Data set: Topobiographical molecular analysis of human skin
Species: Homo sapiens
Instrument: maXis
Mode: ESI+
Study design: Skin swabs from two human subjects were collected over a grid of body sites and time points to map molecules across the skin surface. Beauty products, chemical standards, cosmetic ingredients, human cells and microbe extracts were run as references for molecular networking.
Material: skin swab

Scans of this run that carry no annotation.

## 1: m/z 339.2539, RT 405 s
above 40% of base peak: 337.105 | 10-40%: 105.071,135.084,147.120,151.143,189.165,200.126,222.149,224.130,230.131,263.250,275.182,280.267,293.195,295.230,296.295,298.273,300.187,301.184,307.263,325.232,333.745

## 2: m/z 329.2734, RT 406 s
above 40% of base peak: 219.211,237.221,311.259 | 10-40%: 121.101,135.117,137.132,220.213,238.225,255.232 | below 10%: 97.065,107.086,109.101,111.081,118.086,123.117,125.096,136.120,149.059,149.132,163.148,177.163,312.260

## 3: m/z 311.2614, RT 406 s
above 40% of base peak: 113.138,121.103,123.117,135.114,147.079,151.153,161.093,165.161,169.101,179.199,214.115,219.208,220.212,221.154,237.226,238.227,239.234,240.238,265.244,270.234,291.159,309.122

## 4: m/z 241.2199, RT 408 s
above 40% of base peak: 135.117,153.127,205.196,223.206 | 10-40%: 95.085,97.103,107.088,109.101,115.075,121.101,123.116,124.120,125.097,125.130,139.111,149.134,151.136,163.149,167.145,181.158,206.197,224.208

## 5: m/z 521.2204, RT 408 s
above 40% of base peak: 521.214 | below 10%: 99.044,105.033,106.037,109.105,118.965,123.039,124.082,135.116,149.135,151.111,182.109,205.189,209.072,209.169,216.189,217.119,254.213,297.176,315.190,316.186,518.383

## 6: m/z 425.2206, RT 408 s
above 40% of base peak: 425.215 | 10-40%: 240.081,290.149,295.130,365.184,385.182 | below 10%: 106.049,114.089,144.996,151.102,157.014,167.065,187.013,196.021,206.058,213.232,215.184,257.233,263.198,301.128,301.246,315.115

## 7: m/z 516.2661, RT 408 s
above 40% of base peak: 177.091,513.354,514.359 | 10-40%: 105.033,178.091,231.130,275.195,354.242,377.199,455.318 | below 10%: 98.059,109.099,125.132,189.104,244.204,279.172,297.177,322.174,365.199,398.275,399.289,458.329

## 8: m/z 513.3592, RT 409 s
above 40% of base peak: 513.355 | 10-40%: 177.092,397.272 | below 10%: 105.035,125.003,145.111,174.028,178.090,179.114,243.146,275.197,276.196,277.138,279.211,317.174,318.204,360.218,398.276,439.284,455.311,457.322,511.337

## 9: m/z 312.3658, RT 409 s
above 40% of base peak: 312.361 | below 10%: 91.052,95.085,109.099,139.113,144.007,149.132,150.989,155.109,161.134,171.116,200.171,214.112,235.205,237.218,239.235,252.239,273.263,274.161,293.209,294.244,297.238

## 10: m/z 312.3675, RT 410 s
above 40% of base peak: 105.036,125.094,125.134,149.059,161.099,178.178,183.140 | 10-40%: 97.103,109.097,135.048,149.138,167.106,181.160,221.228,229.212,233.151,239.274,249.254,255.200,283.686,292.137,295.138

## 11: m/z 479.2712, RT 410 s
above 40% of base peak: 399.307 | 10-40%: 133.085,223.202,400.310,465.379,477.307 | below 10%: 98.953,105.070,118.980,135.113,151.116,168.923,175.031,177.110,185.134,242.217,260.105,283.180,293.130,298.179,327.182,472.398

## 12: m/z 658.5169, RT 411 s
above 40% of base peak: 339.249,340.252,658.509 | 10-40%: 169.073,289.205,395.178,459.281,460.284,641.484,642.491 | below 10%: 102.068,116.985,131.070,173.137,181.977,221.144,297.208,315.235,324.168,366.138,543.339,575.428

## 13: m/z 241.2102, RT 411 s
above 40% of base peak: 135.117,149.133,205.195,223.205 | 10-40%: 95.082,97.102,107.087,109.102,115.074,121.102,123.120,125.095,137.130,139.110,150.135,153.127,157.120,163.147,167.145,177.166,183.100,206.198

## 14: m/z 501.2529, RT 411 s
above 40% of base peak: 501.247 | 10-40%: 499.375 | below 10%: 105.032,138.064,142.933,144.939,147.103,211.213,213.156,219.098,253.225,263.196,271.173,285.239,298.175,315.189,377.176,395.178,397.291,422.355,482.286,498.363

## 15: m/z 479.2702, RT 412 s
above 40% of base peak: 223.206,241.217,399.308 | 10-40%: 163.144,191.038,205.195,224.208,283.175,400.311,401.313,413.148,433.155,465.381,477.326 | below 10%: 111.116,119.088,121.099,163.914,211.091,268.133,284.178,397.331

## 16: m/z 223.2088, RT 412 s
above 40% of base peak: 205.194,223.206 | 10-40%: 97.102,107.087,111.080,111.116,121.100,123.118,126.102,127.108,135.117,136.120,149.133,163.151,177.164,206.196 | below 10%: 96.087,122.103,125.129,163.111,189.165,217.068

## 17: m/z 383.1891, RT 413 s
above 40% of base peak: 383.185 | 10-40%: 109.101,120.065,299.132,381.256,381.345 | below 10%: 99.003,105.077,118.958,119.084,133.085,142.081,145.104,205.197,226.059,228.133,235.207,268.101,282.248,297.175,298.127,368.359

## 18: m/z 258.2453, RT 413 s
above 40% of base peak: 175.111 | 10-40%: 101.057,102.048,103.081,117.064,119.084,133.101,139.113,147.084,149.012,161.096,176.111,215.203 | below 10%: 127.054,161.133,187.171,205.192,241.208,256.264

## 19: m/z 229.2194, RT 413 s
above 40% of base peak: 229.216 | 10-40%: 103.076,111.117,117.091,143.108,187.169,191.183,209.188,211.103 | below 10%: 97.064,101.061,101.097,109.102,124.989,125.095,132.107,139.112,167.143,167.183,173.154,177.159,209.165

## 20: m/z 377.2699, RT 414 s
above 40% of base peak: 377.265 | 10-40%: 281.247 | below 10%: 90.063,95.090,109.100,114.066,135.117,139.110,149.097,154.029,167.088,177.112,185.131,195.123,223.128,229.194,250.081,259.242,272.340,330.153,358.237,375.261

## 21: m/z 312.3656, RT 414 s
above 40% of base peak: 312.362 | below 10%: 105.034,111.077,111.119,121.100,135.119,137.132,149.064,163.088,177.049,183.107,217.122,227.240,229.213,251.199,257.192,259.201,266.180,271.160,275.159,295.169,297.225

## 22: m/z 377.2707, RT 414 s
above 40% of base peak: 175.152,195.122,281.244 | 10-40%: 130.999,151.097,161.080,177.113,191.177,199.036,248.175,248.219,274.753,283.241,287.240,291.169,321.247,333.178,361.273,375.262

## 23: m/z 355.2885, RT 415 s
above 40% of base peak: 91.052,245.225,263.239,293.205,303.188,353.266 | 10-40%: 117.053,129.988,135.116,151.148,156.004,163.145,179.143,189.159,203.175,275.218,295.121,313.293,329.087,332.228,340.190,353.187

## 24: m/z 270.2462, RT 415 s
above 40% of base peak: 229.216 | 10-40%: 211.205,230.219,247.225 | below 10%: 95.086,97.062,97.100,111.117,115.076,117.094,123.117,137.132,149.131,151.152,161.133,171.144,193.194,217.210,232.241,235.206,248.228,249.235

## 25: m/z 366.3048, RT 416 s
above 40% of base peak: 147.113,221.151,249.188,309.245,324.331 | 10-40%: 109.100,118.967,131.072,161.096,179.188,181.117,191.177,193.197,195.142,203.175,207.201,216.188,233.187,247.243,285.178,350.274,364.128

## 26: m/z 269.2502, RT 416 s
above 40% of base peak: 229.216,247.226 | 10-40%: 109.101,123.117,125.132,137.132,153.132,177.164,211.204,230.221,233.226,251.239 | below 10%: 95.087,111.081,111.114,116.064,130.095,135.116,147.117,149.133,163.151,199.064

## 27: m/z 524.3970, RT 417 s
above 40% of base peak: 443.335 | 10-40%: 115.051,119.084,125.099,135.121,142.095,143.108,159.104,181.120,207.137,209.152,221.136,224.228,327.204,444.334,445.332,471.359,489.357,490.369,509.391,521.341 | below 10%: 191.103

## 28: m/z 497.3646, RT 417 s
above 40% of base peak: 497.359 | 10-40%: 303.182,495.344 | below 10%: 93.067,107.084,139.084,153.127,191.149,212.098,225.169,244.117,247.262,260.178,267.169,267.814,285.173,355.270,371.295,417.313,421.349,427.231,480.443

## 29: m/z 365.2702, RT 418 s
above 40% of base peak: 365.267 | 10-40%: 283.133,285.139,303.147,321.156,339.169,344.175 | below 10%: 119.086,128.982,144.979,173.009,174.991,179.012,243.092,251.242,286.135,303.232,304.149,319.158,340.171,342.178,363.261

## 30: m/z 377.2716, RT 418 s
above 40% of base peak: 132.087,149.133,162.099,166.084,226.990,227.185,235.101,251.045,281.257,297.256,310.119,328.243,330.159,333.206,336.296,358.229,361.352,374.310,375.190,375.266 | 10-40%: 305.224,375.297

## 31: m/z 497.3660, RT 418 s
above 40% of base peak: 497.360 | 10-40%: 211.199,273.179,285.172,286.174,303.184,495.343 | below 10%: 111.114,121.047,139.077,187.146,193.214,251.197,267.164,274.773,304.179,322.198,362.260,372.299,423.360,433.105,433.318

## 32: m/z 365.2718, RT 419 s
above 40% of base peak: 365.267 | 10-40%: 285.136,303.148,321.156,339.165 | below 10%: 109.994,116.971,129.070,141.099,143.975,147.115,155.042,168.035,169.047,182.122,187.019,193.089,226.915,315.284,344.171,363.165,363.255

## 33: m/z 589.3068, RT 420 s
above 40% of base peak: 589.302 | 10-40%: 135.051,139.953,173.061,197.125,282.126,469.349,509.398,510.337,528.334,546.354,547.381,569.370 | below 10%: 142.935,175.001,200.018,229.107,229.208,250.920,265.218,381.303,540.376

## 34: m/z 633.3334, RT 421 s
above 40% of base peak: 633.324 | 10-40%: 141.112,513.380,529.378 | below 10%: 147.096,149.002,239.087,259.156,283.240,309.138,335.258,337.097,374.232,379.845,514.379,597.410,599.428,608.928,626.310,630.229,631.238,631.419

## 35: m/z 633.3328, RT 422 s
above 40% of base peak: 633.326 | 10-40%: 513.372,514.383,622.934,623.433,625.425,631.447 | below 10%: 125.092,149.136,237.123,239.130,243.156,265.108,274.101,306.127,330.734,349.204,390.263,433.062,567.306,630.252,631.408

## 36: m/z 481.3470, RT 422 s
above 40% of base peak: 481.344 | 10-40%: 121.042,207.033,223.063,297.083,298.100,299.061,300.070,429.095,479.237 | below 10%: 133.085,168.058,177.113,208.029,225.045,226.054,229.010,255.233,270.120,283.026,323.259,368.252

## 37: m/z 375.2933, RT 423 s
above 40% of base peak: 233.030,246.229,253.076,263.235,264.236,316.192,357.273,373.274 | 10-40%: 119.084,121.093,133.096,140.988,164.964,175.152,193.087,243.137,247.224,300.063,313.219,328.229,335.156,337.263

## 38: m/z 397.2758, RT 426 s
above 40% of base peak: 397.272 | 10-40%: 107.069,303.292 | below 10%: 119.090,124.989,146.105,147.118,150.130,160.972,161.128,171.033,177.158,183.113,187.025,207.210,255.145,272.871,287.192,314.166,353.265,395.243,395.278

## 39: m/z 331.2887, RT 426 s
above 40% of base peak: 149.059,239.237,313.273 | 10-40%: 97.100,123.116,137.135,173.134,240.241,257.246,314.276 | below 10%: 95.085,96.087,105.035,109.105,119.088,125.128,138.136,203.138,221.228,235.101,241.249,280.198

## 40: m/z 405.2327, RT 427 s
above 40% of base peak: 325.271 | 10-40%: 326.271 | below 10%: 106.051,109.028,149.017,207.173,209.198,227.224,239.249,269.121,270.156,285.114,304.158,320.132,325.138,325.192,325.332,335.192,359.013,365.137,365.267,403.292

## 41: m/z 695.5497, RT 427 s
above 40% of base peak: 365.266,366.269 | 10-40%: 353.264 | below 10%: 123.112,126.065,133.085,143.106,149.046,149.063,182.987,197.077,233.193,299.254,325.279,326.139,347.232,352.248,366.229,367.273,382.220,389.181,483.205

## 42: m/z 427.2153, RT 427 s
above 40% of base peak: 427.210 | below 10%: 111.079,132.103,139.117,142.938,165.095,219.178,266.064,284.246,287.186,314.254,324.268,325.284,347.245,347.310,348.253,355.267,384.232,409.359,425.210,425.293,425.342

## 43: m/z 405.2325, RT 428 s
above 40% of base peak: 325.271 | 10-40%: 326.275,403.281 | below 10%: 123.008,123.122,138.981,173.129,294.176,296.208,309.294,324.150,325.324,325.910,326.319,327.271,380.171,402.296

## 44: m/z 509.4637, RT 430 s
above 40% of base peak: 237.221 | 10-40%: 109.102,121.103,123.121,125.096,135.119,139.110,143.107,149.134,238.228,255.232,256.235,507.329 | below 10%: 93.069,111.116,181.154,199.166,219.209,220.216,255.273,397.276,473.429

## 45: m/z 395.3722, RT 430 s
above 40% of base peak: 395.369 | 10-40%: 111.117,133.101,142.083,145.102,157.100,187.150,308.141,329.163 | below 10%: 110.102,117.073,131.087,140.151,141.070,149.097,161.133,173.135,195.013,199.187,276.291,311.149,330.202

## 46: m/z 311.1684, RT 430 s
above 40% of base peak: 311.165 | 10-40%: 105.068,135.042,161.098 | below 10%: 103.055,107.051,118.076,128.069,146.078,161.061,177.049,179.070,180.073,189.006,231.206,246.019,252.141,255.096,265.150,291.172,308.120,309.171

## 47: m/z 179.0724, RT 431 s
above 40% of base peak: 161.060 | 10-40%: 118.042,133.066,162.062 | below 10%: 89.037,90.044,97.062,113.097,121.101,129.042,134.075,163.074,177.091,177.167

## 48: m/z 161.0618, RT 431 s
above 40% of base peak: 133.064,161.060 | 10-40%: 118.041,134.067 | below 10%: 89.037,90.045,97.975,101.043,103.053,105.033,105.067,109.103,119.088,121.097,135.046,135.967,159.158

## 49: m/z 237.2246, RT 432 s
above 40% of base peak: 219.210,237.221 | 10-40%: 95.086,109.102,121.102,123.116,135.117,137.131,149.132,220.214 | below 10%: 97.064,97.099,107.088,111.077,125.131,127.110,138.135,139.110,150.136,163.146,177.164,178.164

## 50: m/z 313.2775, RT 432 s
above 40% of base peak: 311.163,313.275 | 10-40%: 135.044,146.073,149.058,161.096,257.246,271.228 | below 10%: 105.032,107.047,118.078,125.060,135.115,136.046,149.132,177.053,203.109,217.198,281.247,293.177,294.168,297.252

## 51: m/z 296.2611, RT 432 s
above 40% of base peak: 219.209,237.221,255.231 | 10-40%: 91.055,97.064,107.085,115.075,135.116,137.096,137.130,139.110,149.097,149.131,153.130,167.144,181.156,220.216,221.219,238.225,257.247,271.229,279.228

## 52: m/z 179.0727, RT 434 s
above 40% of base peak: 161.060 | 10-40%: 133.063,162.062 | below 10%: 89.041,103.059,109.064,116.055,118.047,121.099,123.048,132.057,135.118,135.970,137.065,151.148,177.163

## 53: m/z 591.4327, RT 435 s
above 40% of base peak: 411.360 | 10-40%: 222.140,301.207,369.300,412.369,429.373,430.376,449.253,450.262 | below 10%: 107.054,147.082,157.098,236.114,239.071,271.838,296.930,307.004,329.245,370.306,375.209,410.323,588.365

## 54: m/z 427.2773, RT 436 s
above 40% of base peak: 151.096,347.314 | 10-40%: 133.085,152.100,285.279,348.322 | below 10%: 108.084,124.990,134.075,141.167,153.078,189.094,231.049,271.124,324.317,350.323,384.191,395.190,409.333,410.380,425.307,425.354

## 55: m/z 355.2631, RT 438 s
above 40% of base peak: 355.260 | 10-40%: 247.240,265.252 | below 10%: 109.103,116.972,127.101,129.072,135.115,140.146,146.107,149.131,151.175,175.108,249.132,269.004,287.190,295.292,313.295,323.156,331.300,339.285,353.267

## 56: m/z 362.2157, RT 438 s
above 40% of base peak: 204.081,232.076,250.086 | 10-40%: 105.033,163.074,176.062,177.068,203.073,205.083,233.078,251.090,317.201,337.203 | below 10%: 104.048,129.031,133.082,151.094,164.075,169.066,178.076,319.236,323.255

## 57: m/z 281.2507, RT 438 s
above 40% of base peak: 243.231 | 10-40%: 111.116,151.112,163.148,225.222,245.226,261.240,263.235 | below 10%: 107.085,109.101,115.078,121.103,123.115,133.099,147.119,149.096,165.127,175.148,189.163,219.215,246.227,264.239

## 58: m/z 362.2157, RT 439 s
above 40% of base peak: 163.076,232.075,250.087 | 10-40%: 105.033,176.060,178.076,203.072,204.080,233.079,251.087,317.192,319.193,337.203 | below 10%: 104.048,151.099,154.990,161.050,177.069,187.090,219.101,253.258,300.186

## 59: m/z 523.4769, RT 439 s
above 40% of base peak: 245.226,263.238 | 10-40%: 97.064,107.085,109.102,121.101,125.133,133.099,137.134,143.104,151.108,193.157,197.155,203.180,207.169,243.234,246.232,264.239,290.215,521.214,521.346,521.404

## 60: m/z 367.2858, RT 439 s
above 40% of base peak: 365.136,367.281 | 10-40%: 365.267 | below 10%: 96.028,99.082,119.086,135.113,142.937,149.058,165.059,234.075,259.233,282.177,317.201,319.196,319.234,321.186,322.149,338.206,346.231,347.182,348.261

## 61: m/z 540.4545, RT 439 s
above 40% of base peak: 523.420,524.423,540.449 | 10-40%: 133.084,177.110,221.138,285.281,327.201,329.308,413.323,414.321,479.389,538.363 | below 10%: 99.054,149.094,241.135,493.277,495.288,498.401,525.438,537.321,537.361

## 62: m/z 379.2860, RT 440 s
above 40% of base peak: 250.086 | 10-40%: 203.072,204.079,232.074,251.088 | below 10%: 105.035,122.107,129.032,144.972,157.031,177.071,189.006,206.087,207.101,211.150,251.242,277.221,292.123,299.150,317.689,335.172,339.165

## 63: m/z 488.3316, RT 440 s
above 40% of base peak: 391.341,392.342 | 10-40%: 195.123 | below 10%: 104.947,107.085,117.071,119.088,133.083,141.167,149.131,150.143,163.113,173.127,191.146,196.124,197.228,393.343,408.364,450.191,455.344,485.308,485.343
